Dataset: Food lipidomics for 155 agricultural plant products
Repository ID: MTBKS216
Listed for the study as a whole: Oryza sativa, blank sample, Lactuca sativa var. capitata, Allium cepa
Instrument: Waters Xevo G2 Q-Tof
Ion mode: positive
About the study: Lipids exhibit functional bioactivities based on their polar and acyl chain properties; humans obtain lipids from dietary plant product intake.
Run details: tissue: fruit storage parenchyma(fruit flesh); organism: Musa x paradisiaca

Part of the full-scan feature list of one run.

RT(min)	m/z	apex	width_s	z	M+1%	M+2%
2.11	391.2937	2.9e2	2	-	-	-
2.12	149.9326	9.6e2	4	-	-	-
2.12	149.0244	4.0e2	8	-	-	-
2.12	169.1365	3.2e2	4	-	-	-
2.12	300.2938	3.5e2	6	-	-	-
2.13	269.2438	5.2e2	3	-	-	-
2.14	171.1486	8.3e2	17	-	-	-
2.14	312.3659	5.3e2	4	-	-	-
2.14	301.2321	2.8e2	4	-	-	-
2.15	311.1651	5.9e2	3	-	-	-
2.17	129.1009	3.3e2	3	-	-	-
2.18	1131.7535	5.9e2	3	-	-	-
2.18	197.0040	5.5e2	7	-	-	-
2.19	624.4381	1.1e3	3	1	24	-
2.19	691.2414	7.6e2	4	1	38	79
2.20	352.3137	3.1e2	3	-	-	-
2.20	179.0718	7.5e2	3	-	-	-
2.20	566.5001	5.0e2	6	-	-	-
2.23	269.2504	3.1e2	2	-	-	-
2.23	196.9990	2.7e2	7	-	-	-
2.24	289.2750	4.3e2	3	-	-	-
2.25	169.1377	4.2e2	5	-	-	-
2.25	281.2477	4.0e2	6	-	-	-
2.26	285.2253	4.8e2	4	-	-	-
2.28	355.2868	1.1e3	7	-	-	-
2.28	263.2342	7.0e2	8	-	-	-
2.28	391.2799	4.1e2	7	-	-	-
2.30	185.1187	8.1e2	4	-	-	-
2.30	300.2867	5.3e2	8	-	-	-
2.30	287.2300	4.3e2	6	-	-	-
2.31	170.1249	6.4e2	7	-	-	-
2.31	540.4598	4.6e2	3	-	-	-
2.31	604.3894	4.4e2	6	-	-	-
2.32	650.4413	4.1e2	9	-	-	-
2.35	650.4511	4.0e2	3	-	-	-
2.36	300.2927	4.9e2	2	-	-	-
2.36	149.0235	5.8e2	4	-	-	-
2.36	271.2797	3.7e2	3	-	-	-
2.37	296.2584	7.3e2	2	-	-	-
2.38	271.2754	7.3e2	5	-	-	-
2.39	333.1463	7.3e2	2	-	-	-
2.39	149.0196	4.8e2	2	-	-	-
2.40	525.3775	7.3e2	3	-	-	-
2.40	228.1928	3.4e2	3	-	-	-
2.41	149.9311	8.9e2	6	-	-	-
2.42	279.1570	3.8e2	2	-	-	-
2.42	171.1508	8.6e2	5	-	-	-
2.42	385.1299	4.9e2	1	-	-	-
2.42	200.1623	3.2e2	2	-	-	-
2.43	170.1259	5.2e2	1	-	-	-
2.43	482.3279	4.1e2	2	-	-	-
2.43	354.3326	3.8e2	2	-	-	-
2.43	303.2696	3.4e2	2	-	-	-
2.43	152.0784	3.2e2	2	-	-	-
2.44	395.2692	7.4e2	3	-	-	-
2.44	371.1000	3.2e2	2	-	-	-
2.45	396.2764	3.5e2	3	-	-	-
2.46	282.2714	6.5e2	2	-	-	-
2.46	395.2545	3.6e2	2	-	-	-
2.47	207.1602	3.4e2	2	-	-	-
2.47	371.0937	3.0e2	2	-	-	-
2.49	139.1238	3.7e2	2	-	-	-
2.49	283.2604	3.1e2	4	-	-	-
2.50	336.3265	3.3e2	3	-	-	-
2.50	301.2132	2.9e2	3	-	-	-
2.51	313.2746	1.1e3	4	-	-	-
2.52	171.1473	8.9e2	3	-	-	-
2.52	199.1716	4.6e2	1	-	-	-
2.52	690.4857	4.3e2	3	-	-	-
2.53	147.9330	1.0e3	15	-	-	-
2.53	197.0021	3.1e2	6	-	-	-
2.53	271.2751	7.3e2	2	-	-	-
2.54	169.1326	7.8e2	1	-	-	-
2.54	371.0896	4.2e2	2	-	-	-
2.54	303.2839	3.7e2	1	-	-	-
2.55	580.3911	8.2e2	2	-	-	-
2.55	149.0225	5.2e2	5	-	-	-
2.55	391.2914	3.9e2	1	-	-	-
2.55	567.4018	3.8e2	2	-	-	-
2.56	190.9536	8.9e2	2	-	-	-
2.56	169.1362	6.2e2	2	-	-	-
2.56	690.4592	5.3e2	2	-	-	-
2.56	129.1013	3.6e2	4	-	-	-
2.56	371.1076	3.5e2	2	-	-	-
2.57	308.2893	3.0e2	2	-	-	-
2.57	139.0427	2.9e2	1	-	-	-
2.58	690.4974	4.9e2	2	-	-	-
2.60	357.2924	3.4e2	4	-	-	-
2.60	371.0958	3.6e2	3	-	-	-
2.61	371.1009	5.6e2	4	-	-	-
2.61	594.4135	4.5e2	4	-	-	-
2.61	271.2735	7.0e2	3	-	-	-
2.61	301.2197	5.0e2	2	-	-	-
2.61	183.1467	3.4e2	3	-	-	-
2.61	357.3056	3.1e2	2	-	-	-
2.61	594.4044	3.2e2	4	-	-	-
2.62	149.9360	5.7e2	2	-	-	-
2.63	149.0213	3.5e2	1	-	-	-
2.63	169.1369	4.6e2	2	-	-	-
2.64	281.2145	6.8e2	2	-	-	-
2.65	199.1724	4.4e2	2	-	-	-
2.65	207.1359	4.1e2	2	-	-	-
2.65	690.4981	3.9e2	2	-	-	-
2.65	151.1259	3.1e2	3	-	-	-
2.65	139.1261	3.4e2	2	-	-	-
2.65	129.1050	2.8e2	2	-	-	-
2.66	271.2732	6.7e2	2	-	-	-
2.66	207.1639	5.0e2	2	-	-	-
2.66	199.1666	5.0e2	3	-	-	-
2.66	285.2230	4.1e2	4	-	-	-
2.66	391.2839	5.4e2	3	-	-	-
2.66	215.0217	3.3e2	3	-	-	-
2.67	301.2147	3.7e2	2	-	-	-
2.67	279.1590	3.3e2	1	-	-	-
2.67	298.2743	3.0e2	2	-	-	-
2.67	147.9317	1.1e3	1	-	-	-
2.67	129.1001	4.3e2	2	-	-	-
2.68	594.4282	4.7e2	2	-	-	-
2.68	128.1094	3.4e2	7	-	-	-
2.68	690.5099	3.0e2	2	-	-	-
2.68	171.1337	4.6e2	1	-	-	-
2.69	431.3828	6.7e2	3	-	-	-
2.69	347.2945	3.5e2	2	-	-	-
2.70	207.1584	3.6e2	3	-	-	-
2.70	329.3269	3.0e2	3	-	-	-
2.70	227.2036	2.8e2	2	-	-	-
2.70	567.3836	8.1e2	1	-	-	-
2.70	690.5223	4.5e2	2	-	-	-
2.70	227.1630	3.2e2	3	-	-	-
2.71	170.1323	9.8e2	4	-	-	-
2.71	244.1903	9.1e2	3	-	-	-
2.71	163.1467	6.7e2	2	-	-	-
2.71	191.1430	5.7e2	2	-	-	-
2.71	209.1759	4.9e2	3	-	-	-
2.71	284.2980	3.3e2	3	-	-	-
2.71	149.1351	3.2e2	1	-	-	-
2.71	459.3736	2.8e2	3	-	-	-
2.71	147.1198	2.8e2	2	-	-	-
2.71	328.3210	1.0e3	12	-	-	-
2.71	431.3776	6.0e2	2	-	-	-
2.71	210.1871	4.7e2	2	-	-	-
2.71	114.0909	3.6e2	3	-	-	-
2.71	432.3879	3.5e2	2	-	-	-
2.71	229.1807	3.3e2	3	-	-	-
2.72	170.1288	9.7e2	3	-	-	-
2.72	209.1535	8.3e2	3	-	-	-
2.73	227.2113	3.4e2	2	-	-	-
2.73	171.1516	6.8e2	7	-	-	-
2.73	446.3989	3.1e2	4	-	-	-
2.74	183.1497	3.6e2	4	-	-	-
2.74	567.3837	3.0e2	2	-	-	-
2.75	147.9316	1.1e3	9	-	-	-
2.75	199.1719	4.0e2	7	-	-	-
2.75	444.3773	3.8e2	2	-	-	-
2.75	251.1890	4.3e2	2	-	-	-
2.76	401.3763	5.1e2	4	-	-	-
2.76	147.9337	9.9e2	2	-	-	-
2.76	338.3404	4.0e2	3	-	-	-
2.76	285.2260	3.3e2	2	-	-	-
2.77	207.1607	4.0e2	3	-	-	-
2.77	271.2707	3.6e2	2	-	-	-
2.77	197.0020	3.4e2	5	-	-	-
2.79	567.3928	4.5e2	2	-	-	-
2.79	313.2749	4.0e2	2	-	-	-
2.80	149.0263	3.9e2	4	-	-	-
2.80	690.4913	3.3e2	2	-	-	-
2.80	169.1311	3.6e2	2	-	-	-
2.82	170.1284	9.8e2	2	-	-	-
2.82	129.1035	3.2e2	4	-	-	-
2.83	189.1644	3.8e2	2	-	-	-
2.83	207.1696	3.6e2	1	-	-	-
2.83	125.1019	2.9e2	1	-	-	-
2.83	227.1606	2.9e2	1	-	-	-
2.84	242.2120	8.0e2	3	-	-	-
2.84	772.6539	4.3e2	1	-	-	-
2.84	199.1623	3.2e2	2	-	-	-
2.84	209.1558	7.6e2	1	-	-	-
2.85	194.1618	5.3e2	2	-	-	-
2.85	163.1480	4.8e2	3	-	-	-
2.85	212.1785	3.9e2	2	-	-	-
2.85	245.1727	3.7e2	2	-	-	-
2.85	172.9547	2.9e2	3	-	-	-
2.85	142.1242	2.8e2	1	-	-	-
2.85	181.1580	8.6e2	3	-	-	-
2.85	173.1337	8.6e2	2	-	-	-
2.85	226.1781	7.8e2	3	-	-	-
2.85	473.3934	7.5e2	2	-	-	-
2.85	229.1746	4.5e2	1	-	-	-
2.85	459.3722	2.9e2	3	-	-	-
2.86	459.3804	4.0e2	2	-	-	-
2.86	176.1492	3.8e2	3	-	-	-
2.86	151.1228	3.2e2	2	-	-	-
2.87	408.3075	5.1e2	3	-	-	-
2.87	198.1872	5.0e2	2	-	-	-
2.87	230.1781	4.0e2	1	-	-	-
2.87	214.1757	8.5e2	3	-	-	-
2.87	285.2978	7.5e2	2	-	-	-
2.87	169.1346	4.9e2	4	-	-	-
2.87	214.1819	1.1e3	2	-	-	-
2.87	328.3173	6.7e2	2	-	-	-
